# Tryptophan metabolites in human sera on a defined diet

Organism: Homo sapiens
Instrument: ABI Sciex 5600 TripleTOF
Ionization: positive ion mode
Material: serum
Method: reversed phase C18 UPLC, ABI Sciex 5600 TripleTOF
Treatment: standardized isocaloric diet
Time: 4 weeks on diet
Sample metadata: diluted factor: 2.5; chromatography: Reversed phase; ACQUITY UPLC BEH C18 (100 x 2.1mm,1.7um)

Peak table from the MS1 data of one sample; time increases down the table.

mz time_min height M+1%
471.883 14.95 1.8e2 -
463.389 14.95 1.6e2 -
405.379 14.95 1.3e2 -
397.801 14.95 9.4e1 -
81.075 14.99 7.9e2 -
111.089 14.99 7.3e2 -
294.275 14.99 7.3e2 19
368.262 14.99 7.3e2 -
123.128 14.99 5.1e2 -
114.101 14.99 4.7e2 -
296.290 14.99 3.7e2 -
85.071 14.99 2.7e2 -
255.258 14.99 1.2e2 -
261.174 15.03 2.7e2 -
108.089 15.07 3.1e2 -
362.305 15.07 3.1e2 -
239.261 15.07 2.9e2 -
483.376 15.07 2.5e2 -
403.327 15.07 2.5e2 -
363.315 15.07 1.8e2 -
343.235 15.07 1.7e2 -
453.370 15.07 1.7e2 -
485.696 15.07 1.5e2 -
367.338 15.07 1.3e2 -
164.159 15.07 6.4e1 -
184.092 15.10 6.4e2 -
186.076 15.10 6.0e2 -
341.342 15.10 6.0e2 -
217.127 15.10 5.9e2 -
151.125 15.10 5.8e2 -
270.311 15.10 5.1e2 -
402.818 15.10 4.7e2 28
139.124 15.10 4.0e2 -
219.197 15.10 3.9e2 -
124.098 15.10 3.9e2 -
133.112 15.10 3.9e2 -
341.135 15.10 3.8e2 -
136.124 15.10 3.8e2 -
419.359 15.10 3.6e2 -
121.111 15.10 3.6e2 -
167.123 15.10 3.4e2 -
123.109 15.10 3.3e2 -
239.263 15.10 3.2e2 -
457.879 15.10 2.8e2 -
255.223 15.10 2.8e2 -
452.363 15.10 2.5e2 -
429.361 15.10 2.4e2 -
111.124 15.10 2.3e2 -
385.383 15.10 2.3e2 -
378.872 15.10 2.3e2 -
393.335 15.10 2.0e2 -
126.973 15.10 2.0e2 -
471.020 15.10 1.9e2 -
423.818 15.10 1.8e2 -
243.237 15.10 1.6e2 -
240.222 15.10 1.4e2 -
313.305 15.10 1.0e2 -
125.142 15.10 9.9e1 -
158.132 15.14 1.6e2 -
221.176 15.14 1.4e2 -
263.267 15.14 1.4e2 -
438.367 15.14 1.2e2 -
406.888 15.14 1.1e2 -
295.260 15.18 7.6e2 -
460.357 15.18 4.8e2 79
451.358 15.18 4.2e2 -
277.246 15.18 3.6e2 -
261.250 15.18 2.9e2 -
331.300 15.18 2.8e2 -
361.208 15.18 2.8e2 -
469.372 15.18 2.8e2 -
449.364 15.18 2.5e2 -
361.314 15.18 2.1e2 -
426.338 15.18 1.9e2 -
311.217 15.18 1.5e2 -
342.319 15.18 1.3e2 -
235.194 15.18 1.2e2 -
355.151 15.18 9.1e1 -
425.362 15.18 8.5e1 -
303.264 15.18 7.4e1 -
145.136 15.18 5.5e1 -
91.061 15.22 4.9e2 -
93.076 15.22 4.7e2 -
143.119 15.22 2.2e2 -
338.213 15.22 2.0e2 -
128.118 15.22 1.2e2 -
354.292 15.26 7.0e2 -
237.247 15.26 5.7e2 -
383.326 15.26 4.8e2 -
228.220 15.26 2.5e2 -
219.234 15.26 2.5e2 -
293.314 15.26 2.3e2 -
449.411 15.26 2.0e2 -
399.308 15.26 1.6e2 -
375.295 15.26 1.5e2 -
321.276 15.30 6.1e2 -
281.278 15.30 5.9e2 17
229.168 15.30 2.7e2 -
276.261 15.30 1.4e2 -
351.344 15.30 6.3e1 -
411.312 15.33 5.3e2 -
469.442 15.33 4.1e2 -
447.399 15.33 3.6e2 27
487.355 15.33 2.5e2 -
406.387 15.33 2.3e2 -
433.429 15.33 1.8e2 -
347.296 15.33 1.7e2 -
299.292 15.33 1.6e2 -
424.322 15.33 1.4e2 -
300.177 15.33 8.7e1 -
117.079 15.37 3.8e2 -
273.196 15.41 7.9e1 -
415.320 15.49 3.0e2 -
352.239 15.49 3.0e2 -
403.401 15.49 2.1e2 -
104.115 15.49 1.1e2 -
329.307 15.53 6.6e2 -
281.278 15.53 2.6e2 -
487.409 15.53 1.1e2 -
416.350 15.56 5.3e2 -
489.411 15.56 3.1e2 -
468.444 15.56 2.7e2 -
327.264 15.56 2.4e2 -
435.322 15.56 2.2e2 -
283.206 15.56 1.4e2 -
379.362 15.56 6.9e1 -
385.339 15.60 4.6e2 37
209.211 15.60 3.9e2 -
228.224 15.60 3.7e2 -
205.216 15.60 1.2e2 -
395.260 15.60 1.2e2 -
301.176 15.60 1.0e2 -
257.203 15.60 8.4e1 -
51.013 15.60 6.0e1 -
167.049 15.60 5.7e1 -
171.154 15.64 6.5e2 19
380.253 15.64 6.3e2 30
157.137 15.64 5.1e2 14
305.278 15.64 4.4e2 26
143.120 15.64 4.1e2 -
195.194 15.64 4.0e2 -
241.242 15.64 3.3e2 -
468.355 15.64 3.2e2 -
177.181 15.64 2.9e2 -
321.246 15.64 2.7e2 -
199.225 15.64 2.5e2 -
407.385 15.64 2.4e2 -
463.394 15.64 2.3e2 -
113.142 15.64 2.2e2 -
363.351 15.64 1.8e2 -
115.085 15.64 1.5e2 -
85.107 15.64 1.4e2 -
497.396 15.64 1.4e2 -
336.215 15.64 1.4e2 -
99.124 15.64 1.3e2 -
395.412 15.64 1.2e2 -
242.245 15.64 1.2e2 -
395.370 15.64 1.1e2 -
169.211 15.64 1.0e2 -
185.208 15.64 1.0e2 -
450.418 15.64 8.8e1 -
477.420 15.64 8.7e1 -
253.206 15.64 7.3e1 -
321.276 15.68 5.9e2 -
495.187 15.68 5.7e2 -
181.176 15.68 4.8e2 -
167.159 15.68 4.3e2 -
339.221 15.68 4.1e2 33
153.141 15.68 3.7e2 -
163.164 15.68 3.4e2 -
214.209 15.68 3.4e2 -
149.146 15.68 2.9e2 -
139.124 15.68 2.7e2 -
129.102 15.68 2.3e2 -
367.376 15.68 2.0e2 -
141.177 15.68 1.8e2 -
223.229 15.68 1.8e2 -
127.159 15.68 1.7e2 -
155.194 15.68 1.5e2 -
111.090 15.68 1.1e2 -
54.036 15.68 9.5e1 -
97.072 15.68 7.8e1 -
107.094 15.68 6.2e1 -
389.311 15.72 2.6e2 -
135.129 15.72 2.3e2 -
123.127 15.72 1.6e2 -
328.267 15.72 1.5e2 -
297.311 15.72 1.3e2 -
295.257 15.72 1.3e2 -
395.378 15.72 1.1e2 -
425.269 15.72 1.1e2 -
354.228 15.72 9.8e1 -
151.162 15.76 1.5e2 -
223.193 15.76 1.3e2 -
353.341 15.76 8.2e1 -
83.091 15.76 5.3e1 -
94.072 15.76 4.5e1 -
471.187 15.79 5.8e2 -
319.335 15.79 5.3e2 -
433.418 15.79 2.8e2 -
325.312 15.79 1.8e2 -
182.173 15.79 1.3e2 -
237.247 15.83 8.0e2 -
351.289 15.83 6.0e2 -
291.300 15.83 2.2e2 -
255.259 15.83 2.1e2 -
393.132 15.83 1.7e2 -
250.206 15.83 1.2e2 -
425.836 15.83 1.2e2 -
185.133 15.83 9.2e1 -
92.044 15.83 7.4e1 -
67.046 15.83 4.0e1 -
409.342 15.87 7.6e2 -
429.422 15.87 6.6e2 -
429.367 15.87 6.4e2 -
473.402 15.87 5.6e2 -
341.307 15.87 5.6e2 -
285.310 15.87 5.4e2 21
297.273 15.87 3.4e2 -
451.425 15.87 2.6e2 -
364.350 15.87 2.5e2 36
366.341 15.87 2.4e2 -
496.397 15.87 2.3e2 -
373.317 15.87 1.6e2 -
343.234 15.87 1.6e2 -
385.381 15.87 1.6e2 -
367.342 15.87 1.4e2 -
267.296 15.87 1.4e2 -
307.296 15.87 1.4e2 -
417.345 15.87 1.3e2 -
298.276 15.87 1.2e2 -
345.319 15.87 1.1e2 -
423.318 15.91 3.7e2 41
299.271 15.91 1.3e2 -
397.275 15.91 1.1e2 -
488.367 15.95 3.8e2 -
366.305 15.95 3.1e2 -
142.135 15.95 2.4e2 -
415.326 15.95 1.8e2 31
463.430 15.95 1.5e2 -
293.242 15.95 1.3e2 -
404.330 15.95 1.1e2 -
253.243 15.95 1.0e2 -
184.188 15.99 3.7e2 -
399.267 15.99 2.2e2 -
487.352 15.99 1.1e2 -
217.219 15.99 9.4e1 -
279.412 16.02 5.1e2 -
210.207 16.02 2.6e2 -
179.197 16.02 2.5e2 -
238.242 16.02 1.7e2 -
128.118 16.02 1.7e2 -
196.189 16.02 1.6e2 -
360.361 16.02 1.5e2 -
168.154 16.02 1.3e2 -
364.257 16.02 1.2e2 -
341.132 16.02 1.1e2 -
442.356 16.02 1.1e2 -
420.363 16.02 9.7e1 -
179.160 16.02 7.7e1 -
262.439 16.02 6.3e1 -
100.083 16.02 5.3e1 -
157.155 16.02 5.0e1 -
359.356 16.06 3.5e2 -
159.624 16.06 2.5e2 -
371.145 16.06 9.1e1 -
154.138 16.06 7.6e1 -
393.256 16.06 6.4e1 -
215.148 16.06 6.4e1 -
105.078 16.06 6.2e1 -
355.325 16.10 3.9e2 -
341.344 16.14 4.9e2 27
219.197 16.14 1.8e2 -
395.412 16.14 1.4e2 -
100.964 16.14 8.5e1 -
151.126 16.14 8.0e1 -
194.136 16.14 6.8e1 -
431.441 16.14 5.7e1 -
213.169 16.14 5.0e1 -
115.973 16.14 4.3e1 -
397.380 16.18 8.3e2 62
441.349 16.18 4.5e2 -
165.179 16.18 2.9e2 -
156.153 16.18 2.8e2 -
224.224 16.18 2.7e2 -
431.325 16.18 2.7e2 -
419.364 16.18 2.7e2 -
426.338 16.18 2.4e2 -
378.369 16.18 2.2e2 43
240.222 16.18 2.1e2 -
371.400 16.18 1.9e2 -
471.402 16.18 1.8e2 -
325.311 16.18 1.8e2 -
175.165 16.18 1.8e2 -
262.281 16.18 1.7e2 -
229.166 16.18 1.6e2 -
275.195 16.18 1.6e2 -
173.095 16.18 1.6e2 -
207.195 16.18 1.5e2 -
242.309 16.18 1.4e2 -
361.317 16.18 1.2e2 -
279.123 16.18 1.1e2 -
217.216 16.18 1.1e2 -
167.050 16.18 1.0e2 -
199.115 16.18 1.0e2 -
372.355 16.18 1.0e2 -
193.141 16.18 9.3e1 -
203.200 16.18 9.3e1 -
400.816 16.18 9.1e1 -
161.148 16.18 9.1e1 -
243.238 16.18 8.6e1 -
436.394 16.18 8.1e1 -
412.316 16.18 7.9e1 -
407.325 16.18 7.9e1 -
84.003 16.18 7.7e1 -
133.113 16.18 6.7e1 -
90.513 16.18 6.3e1 -
127.123 16.18 5.9e1 -
379.328 16.22 7.5e2 -
67.033 16.22 6.1e2 -
198.205 16.22 3.5e2 -
170.170 16.22 3.3e2 -
211.191 16.22 1.8e2 -
266.202 16.22 1.8e2 -
193.178 16.22 1.3e2 -
130.061 16.22 1.2e2 -
164.163 16.22 7.8e1 -
251.227 16.22 6.7e1 -
228.220 16.25 8.0e2 -
226.204 16.25 6.1e2 -
250.205 16.25 3.6e2 -
429.370 16.25 1.6e2 -
369.347 16.25 1.1e2 -
477.450 16.25 9.9e1 -
383.340 16.25 9.4e1 -
371.204 16.25 7.6e1 -
283.207 16.25 7.2e1 -
326.418 16.25 6.1e1 -
335.334 16.25 5.7e1 -
399.814 16.29 2.3e2 -
469.423 16.29 1.2e2 -
425.836 16.29 1.1e2 -
443.379 16.29 1.0e2 -
415.327 16.33 1.7e2 44
297.275 16.33 1.5e2 -
449.413 16.33 1.5e2 -
445.422 16.33 1.5e2 -
409.313 16.33 1.4e2 -
431.401 16.33 1.1e2 -
284.324 16.33 9.5e1 -
199.189 16.33 7.6e1 -
157.137 16.33 5.5e1 -
299.292 16.37 3.9e2 -
239.263 16.37 3.1e2 -
247.268 16.37 2.8e2 -
313.272 16.37 2.7e2 -
488.539 16.37 1.8e2 -
406.889 16.37 1.4e2 50
118.132 16.37 1.4e2 -
136.074 16.37 1.2e2 -
285.305 16.37 1.1e2 -
54.035 16.37 1.0e2 -
239.114 16.37 9.0e1 -
341.214 16.37 8.5e1 -
213.207 16.37 8.5e1 -
171.153 16.37 7.9e1 -
103.964 16.37 6.9e1 -
94.072 16.37 6.2e1 -
53.847 16.37 6.0e1 -
88.119 16.37 5.6e1 -
143.119 16.37 4.2e1 -
305.191 16.41 2.5e2 -
339.304 16.41 2.1e2 -
150.142 16.41 2.0e2 -
220.203 16.41 6.9e1 -
178.177 16.41 6.6e1 -
234.117 16.41 5.7e1 -
181.141 16.45 7.2e2 -
378.309 16.45 7.1e2 -
163.127 16.45 7.0e2 -
135.129 16.45 5.4e2 -
475.442 16.45 3.4e2 -
165.143 16.45 3.1e2 -
147.129 16.45 1.9e2 -
197.138 16.45 1.7e2 -
375.333 16.45 1.4e2 -
185.171 16.45 1.4e2 -
333.315 16.45 1.4e2 -
372.362 16.45 1.1e2 -
344.325 16.45 1.1e2 -
235.229 16.45 1.0e2 -
416.829 16.45 8.6e1 -
92.043 16.45 7.8e1 -
257.203 16.45 7.3e1 -
342.819 16.45 5.4e1 -
158.977 16.45 5.2e1 -
222.170 16.48 7.2e2 -
334.310 16.48 5.1e2 -
403.400 16.48 4.7e2 30
340.323 16.48 3.1e2 -
